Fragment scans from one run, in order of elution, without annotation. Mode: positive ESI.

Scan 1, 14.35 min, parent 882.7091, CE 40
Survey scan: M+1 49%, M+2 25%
strong (>30%): 68.1248 69.1844 86.6282 88.1126 184.0730 216.3334 758.1310

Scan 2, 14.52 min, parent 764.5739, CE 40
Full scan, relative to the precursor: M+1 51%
strong (>30%): 102.1280
medium (5-30%): 60.0816

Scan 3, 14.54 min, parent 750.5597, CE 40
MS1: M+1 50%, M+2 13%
strong (>30%): 88.1126

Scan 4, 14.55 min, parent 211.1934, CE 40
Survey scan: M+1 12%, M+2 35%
strong (>30%): 88.1126
weak (<5%): 151.1114

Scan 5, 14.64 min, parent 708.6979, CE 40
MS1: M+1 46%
strong (>30%): 59.0612

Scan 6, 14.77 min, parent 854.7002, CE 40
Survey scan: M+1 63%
strong (>30%): 60.0816

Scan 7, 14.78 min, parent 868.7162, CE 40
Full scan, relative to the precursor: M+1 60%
strong (>30%): 74.0971

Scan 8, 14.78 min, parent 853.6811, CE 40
strong (>30%): 81.0703 88.1124 164.9365 214.2302 318.2672

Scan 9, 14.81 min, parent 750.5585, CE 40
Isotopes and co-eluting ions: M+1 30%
strong (>30%): 88.1126

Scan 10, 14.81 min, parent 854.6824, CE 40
strong (>30%): 60.0816

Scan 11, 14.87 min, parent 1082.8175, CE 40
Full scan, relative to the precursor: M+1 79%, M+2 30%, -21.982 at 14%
strong (>30%): 87.5499 96.0365 96.5801 102.8243 120.7868 163.6604 226.4561 253.0445 310.4705 473.7977
medium (5-30%): 77.5747

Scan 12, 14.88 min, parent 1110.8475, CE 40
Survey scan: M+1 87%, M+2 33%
strong (>30%): 88.1125

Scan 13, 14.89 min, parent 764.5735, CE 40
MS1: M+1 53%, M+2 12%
strong (>30%): 102.1280
medium (5-30%): 60.0816

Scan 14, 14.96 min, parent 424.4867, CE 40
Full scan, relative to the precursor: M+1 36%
strong (>30%): 424.4862
medium (5-30%): 57.0706 88.1125 89.0600 228.2691 239.1479
weak (<5%): 60.0815 69.8834 70.0971 71.0859 166.0614

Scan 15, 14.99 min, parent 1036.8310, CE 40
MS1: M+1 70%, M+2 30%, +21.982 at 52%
strong (>30%): 88.1125

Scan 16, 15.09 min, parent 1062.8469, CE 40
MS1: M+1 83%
strong (>30%): 88.1126

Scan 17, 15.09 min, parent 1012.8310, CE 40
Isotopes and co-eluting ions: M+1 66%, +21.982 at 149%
strong (>30%): 88.1126

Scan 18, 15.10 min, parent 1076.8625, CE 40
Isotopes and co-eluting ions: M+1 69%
strong (>30%): 102.1281
medium (5-30%): 85.1017

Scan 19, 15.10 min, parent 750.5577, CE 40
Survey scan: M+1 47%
strong (>30%): 88.1126

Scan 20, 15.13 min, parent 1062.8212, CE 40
strong (>30%): 88.1126

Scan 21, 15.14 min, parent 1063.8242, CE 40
strong (>30%): 88.1126
medium (5-30%): 89.1158

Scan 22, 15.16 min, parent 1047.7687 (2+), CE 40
strong (>30%): 202.1070 283.2623 340.3201 1047.7697
medium (5-30%): 145.0494 166.1579 228.1215 284.1848 284.2654 285.1808 324.2156 341.3222 366.3369 485.2860 623.4968 636.4640 737.0217 737.5242 1106.7676 1389.9543 1390.9628 1674.1315

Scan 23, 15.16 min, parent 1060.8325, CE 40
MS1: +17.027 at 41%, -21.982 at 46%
strong (>30%): 81.0704 88.1126 102.1283 640.3001 757.5775 912.0989 936.3120
medium (5-30%): 266.0117 786.1487

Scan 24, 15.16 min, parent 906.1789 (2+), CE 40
strong (>30%): 283.2624 340.3201 906.1717
medium (5-30%): 145.0493 202.1069 1389.9644
weak (<5%): 128.1069 166.1587 284.1848 284.2650 285.1804 324.2162 341.3231 366.3349 453.8411 485.2858 595.4304 623.4998 636.4680 778.0600 823.5996 1106.7731

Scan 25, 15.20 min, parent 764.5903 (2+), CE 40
strong (>30%): 283.2624 340.3201 764.5898
medium (5-30%): 123.1168 145.0492 202.1070 453.8417 1106.7787
weak (<5%): 128.1068 166.1588 228.1228 284.1848 284.2657 285.1804 324.2163 341.3235 366.3361 454.3415 623.4984 636.4726 823.5987 1107.7812

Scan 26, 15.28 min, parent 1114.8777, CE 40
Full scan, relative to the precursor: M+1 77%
strong (>30%): 88.1126
weak (<5%): 125.0659 152.1583 214.7691 343.4032 468.1767 668.6769 693.8940

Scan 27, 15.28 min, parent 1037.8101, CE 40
strong (>30%): 149.8972 498.5683 591.2623 889.3784 972.7223

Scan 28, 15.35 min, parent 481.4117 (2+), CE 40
strong (>30%): 102.0916 283.2624 340.3201 481.4111
medium (5-30%): 81.0704 84.0813 95.0860 123.1168 540.4246
weak (<5%): 67.0550 69.0703 71.0862 79.0546 85.1014 128.1064 284.2658 341.3228 353.2912 366.3349 541.4292 679.5621

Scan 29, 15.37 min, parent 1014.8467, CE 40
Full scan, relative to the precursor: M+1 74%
strong (>30%): 88.1126

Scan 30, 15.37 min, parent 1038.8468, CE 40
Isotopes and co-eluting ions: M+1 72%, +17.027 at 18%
strong (>30%): 88.1126

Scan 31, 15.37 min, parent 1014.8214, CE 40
strong (>30%): 88.1126

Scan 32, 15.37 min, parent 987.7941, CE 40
strong (>30%): 79.0543 88.1125 102.0916 123.1164 670.9614 766.7787

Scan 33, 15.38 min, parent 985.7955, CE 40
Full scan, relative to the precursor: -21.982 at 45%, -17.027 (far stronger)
strong (>30%): 79.0548 81.0703 88.1127 91.0548 105.0695 106.8674 110.9183 138.9079 162.1967 219.0073 582.1757 638.5136

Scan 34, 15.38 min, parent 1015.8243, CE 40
strong (>30%): 88.1126
medium (5-30%): 89.1157

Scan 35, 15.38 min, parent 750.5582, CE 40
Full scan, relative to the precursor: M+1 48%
strong (>30%): 88.1126

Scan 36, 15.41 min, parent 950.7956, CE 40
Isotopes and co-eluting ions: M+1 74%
strong (>30%): 88.1125
weak (<5%): 71.0862 74.0971 88.0762

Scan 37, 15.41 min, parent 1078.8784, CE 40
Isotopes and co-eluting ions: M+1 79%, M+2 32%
strong (>30%): 102.1280
medium (5-30%): 85.1017

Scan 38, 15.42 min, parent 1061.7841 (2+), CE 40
strong (>30%): 202.1071 283.2623 311.2935 340.3200 368.3512 1061.7832
medium (5-30%): 166.1586 228.1220 284.1850 284.2655 285.1802 312.2961 324.2156 341.3237 369.3545 595.4356 623.4963 751.0363
weak (<5%): 485.2833 751.5381 1417.9896 1702.1760

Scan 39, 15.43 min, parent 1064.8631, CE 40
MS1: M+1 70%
strong (>30%): 88.1126

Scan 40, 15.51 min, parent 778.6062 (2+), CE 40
strong (>30%): 778.6046
medium (5-30%): 123.1169 145.0493 202.1070 283.2625 311.2937 340.3202 368.3514
weak (<5%): 116.1435 128.1069 284.1848 324.2161 341.3244 369.3542 453.8412 467.8569 623.5015 651.5326 823.5997 851.6304 1106.7787 1134.8109

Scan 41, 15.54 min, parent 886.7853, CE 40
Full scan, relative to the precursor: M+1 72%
strong (>30%): 69.9453 83.0864 88.1129 91.0548 95.0865 104.8644 156.8450 184.0730 192.9952 277.2143

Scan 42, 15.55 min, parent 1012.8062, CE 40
strong (>30%): 81.0704 84.0813 88.1126 135.9370 283.2649 391.1179 484.5534 534.3029 750.5086

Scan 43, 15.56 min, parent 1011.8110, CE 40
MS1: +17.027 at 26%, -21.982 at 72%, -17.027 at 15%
strong (>30%): 79.0549 81.0706 84.0814 90.0554 93.0707 102.0921 283.2650 331.6942 340.3207 483.9057 683.2253 813.2603

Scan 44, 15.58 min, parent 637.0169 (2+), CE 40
strong (>30%): 102.0916 637.0168
medium (5-30%): 123.1168 145.0493 202.1070 283.2623 311.2935 340.3201 368.3513 823.5997 851.6311
weak (<5%): 95.0859 99.0444 128.1070 284.1844 284.2656 312.2970 341.3237 369.3547 394.3660 824.6008 852.6321

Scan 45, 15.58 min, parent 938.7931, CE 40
strong (>30%): 88.1125
medium (5-30%): 262.2524
weak (<5%): 610.5908

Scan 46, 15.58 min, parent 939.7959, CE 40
strong (>30%): 88.1125
medium (5-30%): 89.1159 262.2523
weak (<5%): 81.0700 82.0659 263.2546

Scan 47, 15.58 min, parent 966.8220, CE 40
strong (>30%): 88.1125

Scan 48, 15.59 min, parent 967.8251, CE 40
strong (>30%): 88.1126
medium (5-30%): 89.1157

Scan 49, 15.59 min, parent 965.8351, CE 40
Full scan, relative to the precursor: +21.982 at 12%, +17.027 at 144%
strong (>30%): 88.1126
medium (5-30%): 89.1158

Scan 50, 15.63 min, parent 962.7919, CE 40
strong (>30%): 67.0549 79.0548 81.0704 88.1124 91.0546 93.0705 95.0858 109.1015 457.4097
medium (5-30%): 74.0970 102.1279 111.8946 145.9983 470.1046

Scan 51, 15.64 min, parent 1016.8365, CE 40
strong (>30%): 88.1126

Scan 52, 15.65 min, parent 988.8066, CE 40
strong (>30%): 74.0969 88.1124 91.0548
medium (5-30%): 81.0704 104.0293 349.2313 649.5126

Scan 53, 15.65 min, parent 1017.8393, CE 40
strong (>30%): 88.1126
medium (5-30%): 89.1157

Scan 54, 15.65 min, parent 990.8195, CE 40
strong (>30%): 88.1126

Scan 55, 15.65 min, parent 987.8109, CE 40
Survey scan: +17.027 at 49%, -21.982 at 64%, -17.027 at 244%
strong (>30%): 79.0547 81.0702 88.0893 88.1125 91.0548 93.0708 95.0862 107.0858 115.0870 131.0857 147.0692 224.8741 332.8944 385.0906 409.8610 520.3518 541.7740 596.3253 642.5403 675.0009

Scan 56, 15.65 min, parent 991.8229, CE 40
strong (>30%): 88.1126
medium (5-30%): 89.1158

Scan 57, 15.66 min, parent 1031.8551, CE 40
strong (>30%): 102.1281
medium (5-30%): 85.1017 103.1313

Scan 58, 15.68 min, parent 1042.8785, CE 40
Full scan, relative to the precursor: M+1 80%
strong (>30%): 88.1125

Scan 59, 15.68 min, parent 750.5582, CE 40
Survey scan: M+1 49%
strong (>30%): 88.1125

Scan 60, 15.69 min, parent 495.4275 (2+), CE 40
strong (>30%): 102.0916 283.2623 311.2935 495.4265
medium (5-30%): 81.0704 84.0813 95.0859 123.1168 340.3200 368.3512 540.4242 568.4548
weak (<5%): 71.0861 79.0548 85.1016 128.1067 284.2661 312.2958 341.3242 353.2903 369.3555 707.5922

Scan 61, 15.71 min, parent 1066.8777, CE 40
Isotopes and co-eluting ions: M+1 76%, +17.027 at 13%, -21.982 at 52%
strong (>30%): 88.1126

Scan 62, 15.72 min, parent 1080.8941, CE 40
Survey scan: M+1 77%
strong (>30%): 102.1280
medium (5-30%): 85.1017

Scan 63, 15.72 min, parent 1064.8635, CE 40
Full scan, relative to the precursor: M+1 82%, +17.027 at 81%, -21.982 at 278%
strong (>30%): 88.1126 116.0163 116.1076 121.1435 196.9884 227.2699 307.0991

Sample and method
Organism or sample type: Mus musculus
MS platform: Thermo Q Exactive Plus Orbitrap
Study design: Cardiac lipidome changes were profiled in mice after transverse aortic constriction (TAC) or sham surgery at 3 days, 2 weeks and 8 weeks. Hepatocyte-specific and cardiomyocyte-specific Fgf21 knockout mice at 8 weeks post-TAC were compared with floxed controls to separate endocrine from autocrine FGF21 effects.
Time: 3 days post-surgery
Genotype: Fgf21 floxed control (wild type)
Treatment: transverse aortic constriction
Material: heart
Method: positive ion mode, reversed phase C18
Project: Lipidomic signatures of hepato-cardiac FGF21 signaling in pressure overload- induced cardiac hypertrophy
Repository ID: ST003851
